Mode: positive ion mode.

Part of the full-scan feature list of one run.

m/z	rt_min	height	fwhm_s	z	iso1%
542.562	15.86	3.3e1	4	-	-
678.684	15.86	3.2e1	5	-	-
504.449	15.86	1.2e1	5	-	-
562.541	15.87	4.7e1	5	-	-
586.540	15.87	2.9e1	15	-	-
555.579	15.87	2.5e1	9	-	-
484.492	15.87	2.0e1	4	-	-
626.546	15.87	2.0e1	2	-	-
101.508	15.87	1.6e1	3	-	-
141.984	15.88	5.1e1	4	-	-
524.517	15.88	4.7e1	5	-	-
535.505	15.88	3.0e1	8	-	-
734.745	15.88	1.6e1	7	-	-
519.471	15.88	1.4e1	7	-	-
136.030	15.88	1.2e1	8	-	-
716.204	15.88	1.2e1	10	-	-
599.415	15.88	1.1e1	4	-	-
526.436	15.88	1.0e1	7	-	-
618.596	15.89	5.4e1	5	-	-
648.653	15.89	4.9e1	11	-	-
182.968	15.89	4.1e1	22	-	-
647.632	15.89	3.6e1	6	-	-
661.650	15.89	2.5e1	5	-	-
600.563	15.89	2.5e1	4	-	-
453.797	15.89	2.4e1	4	-	-
399.314	15.89	2.0e1	6	-	-
664.668	15.90	4.5e1	6	-	-
551.547	15.90	4.4e1	5	-	-
510.504	15.90	3.6e1	3	-	-
583.598	15.90	2.8e1	9	-	-
498.498	15.90	2.4e1	3	-	-
669.625	15.90	1.8e1	5	-	-
559.505	15.90	1.5e1	4	-	-
217.108	15.90	1.4e1	11	-	-
391.296	15.90	1.1e1	5	-	-
672.647	15.91	3.0e1	8	-	-
384.364	15.91	2.6e1	4	-	-
115.969	15.91	2.2e1	13	-	-
583.609	15.91	2.1e1	5	-	-
509.498	15.91	1.7e1	3	-	-
681.600	15.91	1.7e1	3	-	-
597.502	15.91	1.3e1	4	-	-
516.455	15.91	1.3e1	3	-	-
646.637	15.91	5.1e1	7	-	-
610.631	15.91	4.5e1	6	-	-
621.614	15.91	3.8e1	5	-	-
146.985	15.91	3.8e1	28	-	-
539.529	15.91	3.2e1	4	-	-
549.522	15.91	3.2e1	4	-	-
532.491	15.91	2.1e1	3	-	-
654.600	15.91	1.9e1	4	-	-
584.623	15.91	1.8e1	5	-	-
536.532	15.92	5.3e1	7	-	-
524.524	15.92	4.9e1	10	1	51
588.554	15.92	4.5e1	15	-	-
602.572	15.92	4.4e1	13	-	-
660.645	15.92	4.1e1	11	-	-
609.623	15.92	3.5e1	9	-	-
605.591	15.92	3.4e1	5	-	-
686.669	15.92	3.3e1	7	-	-
563.546	15.92	2.7e1	3	-	-
704.713	15.92	2.6e1	3	-	-
575.531	15.92	2.1e1	5	-	-
136.025	15.92	1.6e1	7	-	-
371.282	15.92	1.3e1	5	-	-
791.563	15.92	1.0e1	5	-	-
538.537	15.93	5.4e1	14	-	-
581.583	15.93	4.3e1	8	-	-
547.504	15.93	2.8e1	5	-	-
145.958	15.93	2.8e1	8	-	-
313.249	15.93	2.3e1	4	-	-
658.627	15.94	4.6e1	4	-	-
619.607	15.94	3.9e1	7	-	-
569.589	15.94	3.1e1	10	-	-
494.469	15.94	2.4e1	4	-	-
730.723	15.94	1.9e1	11	-	-
927.259	15.94	1.8e1	3	-	-
573.510	15.94	1.7e1	4	-	-
685.659	15.94	1.6e1	4	-	-
744.728	15.94	1.3e1	3	-	-
286.911	15.94	1.0e1	7	-	-
536.521	15.95	5.0e1	5	-	-
607.606	15.95	4.3e1	6	-	-
551.538	15.95	3.8e1	14	-	-
512.527	15.95	3.5e1	5	-	-
690.689	15.95	3.1e1	5	-	-
546.499	15.95	3.1e1	4	-	-
541.560	15.95	2.8e1	5	-	-
597.615	15.95	2.0e1	3	-	-
445.327	15.95	1.8e1	4	-	-
186.985	15.96	3.6e1	6	-	-
570.601	15.96	2.9e1	7	-	-
649.646	15.96	2.8e1	8	-	-
407.341	15.96	2.1e1	6	-	-
728.730	15.96	1.6e1	7	-	-
676.670	15.97	4.1e1	8	-	-
510.512	15.97	3.9e1	6	-	-
560.530	15.97	3.7e1	12	-	-
589.558	15.97	3.2e1	5	-	-
535.499	15.97	2.3e1	6	-	-
513.523	15.97	1.7e1	7	-	-
114.017	15.97	1.2e1	9	-	-
707.719	15.97	1.1e1	5	-	-
635.628	15.97	3.6e1	11	-	-
674.667	15.97	3.5e1	4	-	-
526.545	15.97	3.2e1	5	1	53
331.216	15.97	9.1e0	2	-	-
562.540	15.98	5.2e1	24	-	-
662.664	15.98	4.9e1	18	1	49
591.564	15.98	3.4e1	6	-	-
666.686	15.98	3.4e1	4	-	-
103.959	15.98	2.5e1	12	-	-
715.203	15.98	2.4e1	3	-	-
385.301	15.98	2.4e1	4	-	-
542.564	15.98	2.2e1	5	-	-
112.089	15.98	2.0e1	5	-	-
707.488	15.98	1.6e1	6	-	-
571.464	15.98	1.4e1	5	-	-
658.501	15.98	1.1e1	6	-	-
102.076	15.98	1.1e1	7	-	-
600.427	15.99	5.1e1	6	-	-
602.566	15.99	4.2e1	3	-	-
498.500	15.99	2.8e1	3	-	-
675.656	15.99	2.5e1	6	-	-
599.414	16.00	4.1e1	4	-	-
644.615	16.00	3.9e1	13	-	-
553.550	16.00	3.5e1	5	-	-
628.587	16.00	3.1e1	14	-	-
487.378	16.00	2.8e1	3	-	-
509.485	16.00	2.2e1	3	-	-
611.639	16.00	2.2e1	4	-	-
782.585	16.00	9.1e0	5	-	-
561.525	16.01	2.6e1	8	-	-
618.432	16.01	2.2e1	5	-	-
605.582	16.02	4.6e1	7	-	-
243.889	16.02	4.2e1	10	-	-
539.548	16.02	3.4e1	6	-	-
575.551	16.02	3.0e1	4	-	-
391.285	16.02	1.7e1	7	-	-
171.157	16.02	1.0e1	4	-	-
664.692	16.02	3.5e1	6	-	-
534.504	16.02	3.4e1	12	-	-
655.601	16.02	1.7e1	5	-	-
136.023	16.02	1.7e1	5	-	-
616.585	16.03	4.7e1	23	-	-
600.557	16.03	3.3e1	6	-	-
520.489	16.03	2.6e1	9	-	-
429.322	16.03	2.2e1	6	-	-
607.597	16.04	4.3e1	11	-	-
595.594	16.04	4.2e1	6	-	-
686.670	16.04	2.6e1	7	-	-
112.517	16.04	2.4e1	4	-	-
748.768	16.04	1.4e1	6	-	-
526.430	16.04	1.3e1	6	-	-
124.092	16.04	1.1e1	7	-	-
522.503	16.05	3.7e1	6	-	-
614.559	16.05	3.7e1	5	-	-
651.660	16.05	2.6e1	4	-	-
145.961	16.05	2.0e1	7	-	-
380.346	16.05	1.2e1	7	-	-
610.635	16.06	5.0e1	7	-	-
524.518	16.06	4.1e1	4	-	-
565.560	16.06	3.9e1	8	-	-
642.597	16.06	3.5e1	5	-	-
652.666	16.06	3.4e1	6	-	-
672.638	16.06	3.1e1	5	-	-
654.706	16.06	1.6e1	6	-	-
393.304	16.06	1.2e1	4	-	-
588.561	16.07	4.2e1	7	-	-
591.573	16.07	4.1e1	7	-	-
672.649	16.07	3.7e1	6	-	-
658.638	16.07	3.7e1	7	-	-
537.516	16.07	3.2e1	4	-	-
694.686	16.07	2.9e1	3	-	-
313.247	16.07	2.9e1	11	-	-
628.570	16.07	2.9e1	4	-	-
643.594	16.07	2.8e1	3	-	-
661.666	16.07	2.6e1	4	-	-
217.111	16.07	1.4e1	4	-	-
763.498	16.07	1.1e1	4	-	-
638.644	16.08	4.9e1	4	-	-
609.617	16.08	3.5e1	7	-	-
659.637	16.08	2.9e1	11	-	-
532.484	16.08	2.7e1	6	-	-
603.571	16.08	2.7e1	4	-	-
629.586	16.08	2.5e1	4	-	-
547.501	16.08	2.1e1	4	-	-
498.501	16.08	2.1e1	3	-	-
579.573	16.08	4.4e1	30	-	-
603.561	16.08	3.4e1	6	-	-
645.605	16.08	2.7e1	3	-	-
601.543	16.08	2.3e1	7	-	-
927.256	16.08	1.6e1	9	-	-
660.641	16.09	4.7e1	4	-	-
537.525	16.09	4.1e1	5	-	-
574.536	16.09	4.1e1	22	-	-
637.650	16.09	3.3e1	20	-	-
539.543	16.09	3.3e1	8	-	-
657.616	16.09	2.5e1	4	-	-
613.549	16.09	2.3e1	3	-	-
506.471	16.09	1.9e1	3	-	-
142.992	16.09	1.3e1	3	-	-
553.555	16.10	3.2e1	5	-	-
510.505	16.10	2.9e1	5	-	-
556.587	16.10	2.9e1	8	-	-
357.265	16.10	2.8e1	8	-	-
673.651	16.10	2.3e1	4	-	-
734.730	16.10	1.7e1	6	-	-
498.415	16.10	1.2e1	4	-	-
588.553	16.11	4.0e1	13	-	-
577.561	16.11	2.9e1	2	-	-
702.682	16.11	2.9e1	6	-	-
401.296	16.11	2.4e1	7	-	-
541.561	16.11	1.9e1	12	-	-
273.169	16.11	1.5e1	5	-	-
650.663	16.12	5.1e1	18	-	-
646.619	16.12	4.0e1	8	-	-
633.623	16.12	3.3e1	4	-	-
522.495	16.12	3.2e1	5	-	-
560.519	16.12	3.0e1	14	-	-
512.524	16.12	2.9e1	5	-	-
531.396	16.12	1.4e1	5	-	-
719.541	16.12	1.0e1	5	-	-
694.496	16.12	1.0e1	4	-	-
724.692	16.13	2.0e1	5	-	-
717.707	16.13	1.8e1	6	-	-
678.682	16.13	3.3e1	7	-	-
391.291	16.13	1.6e1	3	-	-
538.542	16.14	5.5e1	22	-	-
674.658	16.14	4.4e1	10	-	-
141.002	16.14	3.2e1	4	-	-
514.547	16.14	2.3e1	6	-	-
663.475	16.14	2.3e1	4	-	-
626.568	16.14	2.0e1	7	-	-
602.576	16.15	4.6e1	4	-	-
593.589	16.15	4.3e1	6	-	-
686.655	16.15	3.2e1	7	-	-
496.496	16.15	3.0e1	14	-	-
561.523	16.15	2.9e1	5	-	-
629.571	16.15	2.9e1	5	-	-
619.455	16.15	1.6e1	4	-	-
626.668	16.15	1.6e1	3	-	-
171.151	16.15	9.8e0	4	-	-
676.685	16.16	3.9e1	16	-	-
651.670	16.16	3.0e1	7	-	-
112.092	16.16	1.9e1	4	-	-
273.176	16.16	1.6e1	4	-	-
556.450	16.16	1.4e1	7	-	-
644.614	16.17	4.9e1	10	1	67
607.607	16.17	4.5e1	4	-	-
690.689	16.17	3.7e1	10	-	-
688.669	16.17	3.2e1	9	-	-
586.530	16.17	2.9e1	7	-	-
585.511	16.17	2.5e1	4	-	-
558.497	16.17	2.3e1	9	-	-
523.507	16.17	2.1e1	5	-	-
732.741	16.17	1.8e1	5	-	-
102.133	16.17	1.6e1	3	-	-
729.696	16.17	1.4e1	6	-	-
658.626	16.18	4.5e1	6	-	-
579.574	16.18	4.3e1	5	-	-
524.526	16.18	4.3e1	6	-	-
526.528	16.18	3.9e1	10	-	-
357.270	16.18	3.4e1	8	-	-
243.887	16.18	2.9e1	12	-	-
533.489	16.18	2.6e1	8	-	-
535.510	16.18	2.5e1	5	-	-
664.462	16.18	1.4e1	5	-	-
584.608	16.19	2.5e1	5	-	-
223.990	16.19	2.4e1	3	-	-
498.505	16.19	2.4e1	12	-	-
706.705	16.19	2.3e1	3	-	-
482.482	16.19	1.9e1	3	-	-
603.556	16.19	3.4e1	2	-	-
575.543	16.19	3.0e1	4	-	-
184.991	16.20	5.0e1	14	-	-
577.555	16.20	4.9e1	5	-	-
182.194	16.20	3.3e1	4	-	-
522.506	16.20	3.3e1	3	-	-
587.526	16.20	2.7e1	6	-	-
484.396	16.20	2.2e1	5	-	-
103.961	16.20	1.9e1	4	-	-
105.959	16.20	1.3e1	11	-	-
646.633	16.21	5.3e1	8	-	-
624.633	16.21	5.0e1	5	-	-
664.673	16.21	4.8e1	4	-	-
146.984	16.21	3.4e1	3	-	-
589.554	16.21	3.1e1	14	-	-
659.627	16.21	2.8e1	6	-	-
730.731	16.21	2.7e1	4	-	-
678.695	16.21	2.7e1	3	-	-
140.999	16.21	2.6e1	12	-	-
511.505	16.21	2.3e1	2	-	-
521.478	16.21	2.2e1	6	-	-
484.402	16.21	1.8e1	7	-	-
142.993	16.21	1.4e1	5	-	-
632.608	16.22	5.2e1	7	1	63
548.518	16.22	3.9e1	4	-	-
674.666	16.22	3.5e1	6	-	-
677.677	16.22	2.3e1	4	-	-
712.665	16.22	1.8e1	3	-	-
223.993	16.22	1.7e1	6	-	-
455.350	16.22	1.0e1	7	-	-
595.606	16.23	4.0e1	27	-	-
553.555	16.23	3.8e1	17	-	-
663.664	16.23	3.3e1	5	-	-
537.527	16.23	3.0e1	6	-	-
422.353	16.23	1.9e1	5	-	-
434.338	16.23	1.7e1	3	-	-
567.433	16.23	1.6e1	5	-	-
170.100	16.23	1.3e1	6	-	-
526.540	16.24	4.0e1	13	-	-
588.550	16.24	3.7e1	5	-	-
313.240	16.24	3.0e1	5	-	-
539.549	16.24	2.9e1	3	-	-
706.720	16.24	2.8e1	4	-	-
509.495	16.24	1.6e1	6	-	-
391.290	16.24	1.5e1	7	-	-
602.567	16.24	4.4e1	8	-	-
565.557	16.24	3.8e1	7	-	-
672.640	16.24	3.4e1	5	-	-
102.129	16.24	2.8e1	17	-	-
654.685	16.24	2.1e1	5	-	-
113.019	16.24	1.9e1	3	-	-
521.485	16.24	1.9e1	5	-	-
599.527	16.24	1.9e1	6	-	-
625.661	16.24	1.8e1	6	-	-
576.548	16.25	5.1e1	6	-	-
139.994	16.25	4.6e1	5	-	-
664.661	16.25	4.5e1	9	-	-
575.530	16.25	3.6e1	10	-	-
631.597	16.25	3.5e1	10	-	-
569.598	16.25	3.3e1	6	-	-
680.698	16.25	3.0e1	4	-	-
673.644	16.25	2.9e1	7	-	-
549.515	16.25	2.7e1	8	-	-
546.506	16.25	2.4e1	3	-	-
136.028	16.25	2.1e1	9	-	-
738.658	16.25	1.7e1	5	-	-
511.500	16.25	1.6e1	8	-	-
284.303	16.25	1.2e1	5	-	-
548.524	16.26	3.7e1	6	-	-
637.646	16.26	3.6e1	8	-	-
639.662	16.26	3.4e1	5	-	-
401.285	16.26	2.9e1	4	-	-
517.446	16.26	2.0e1	3	-	-
438.375	16.26	1.5e1	6	-	-
568.586	16.27	5.5e1	6	-	-
623.633	16.27	3.8e1	4	-	-
647.631	16.27	3.7e1	4	-	-
645.623	16.27	3.6e1	2	-	-
686.644	16.27	3.6e1	5	-	-
688.679	16.27	3.5e1	10	-	-
553.547	16.27	2.9e1	5	-	-
407.336	16.27	2.1e1	4	-	-
718.726	16.27	1.9e1	5	-	-
577.404	16.27	1.7e1	3	-	-
638.648	16.28	4.8e1	5	-	-
630.599	16.28	4.7e1	17	-	-
595.594	16.28	3.9e1	4	-	-
579.578	16.28	3.6e1	4	-	-
560.524	16.28	3.5e1	4	-	-
652.680	16.28	3.4e1	7	-	-
385.296	16.28	3.3e1	15	-	-
336.329	16.28	2.9e1	6	-	-
532.491	16.28	2.7e1	4	-	-
531.465	16.28	2.1e1	6	-	-
484.492	16.28	1.9e1	4	-	-
597.502	16.28	1.5e1	3	-	-
406.339	16.29	4.5e1	13	-	-
570.592	16.29	3.4e1	7	-	-
603.565	16.29	3.0e1	2	-	-
683.634	16.29	2.3e1	4	-	-
677.693	16.29	2.2e1	3	-	-
597.628	16.29	2.0e1	5	-	-
619.444	16.29	1.7e1	5	-	-
639.562	16.29	1.7e1	4	-	-
581.580	16.30	3.9e1	6	-	-
551.540	16.30	3.7e1	5	-	-
535.495	16.30	2.5e1	3	-	-
339.357	16.30	2.4e1	4	-	-
250.182	16.30	2.0e1	9	-	-
687.659	16.30	1.8e1	3	-	-
113.016	16.30	1.6e1	8	-	-
536.523	16.30	4.4e1	6	-	-
676.673	16.30	4.3e1	8	-	-
670.623	16.30	3.0e1	5	-	-
522.507	16.30	3.0e1	5	-	-
112.092	16.30	1.9e1	9	-	-
491.426	16.30	1.3e1	5	-	-
637.655	16.31	4.0e1	5	-	-
663.649	16.31	3.5e1	8	-	-
621.434	16.31	1.6e1	5	-	-
457.350	16.31	1.0e1	4	-	-
556.579	16.32	2.6e1	4	-	-
569.580	16.32	2.6e1	4	-	-
626.561	16.32	2.5e1	6	-	-
648.654	16.33	5.4e1	6	-	-
665.678	16.33	2.9e1	5	-	-
537.526	16.33	2.8e1	4	-	-
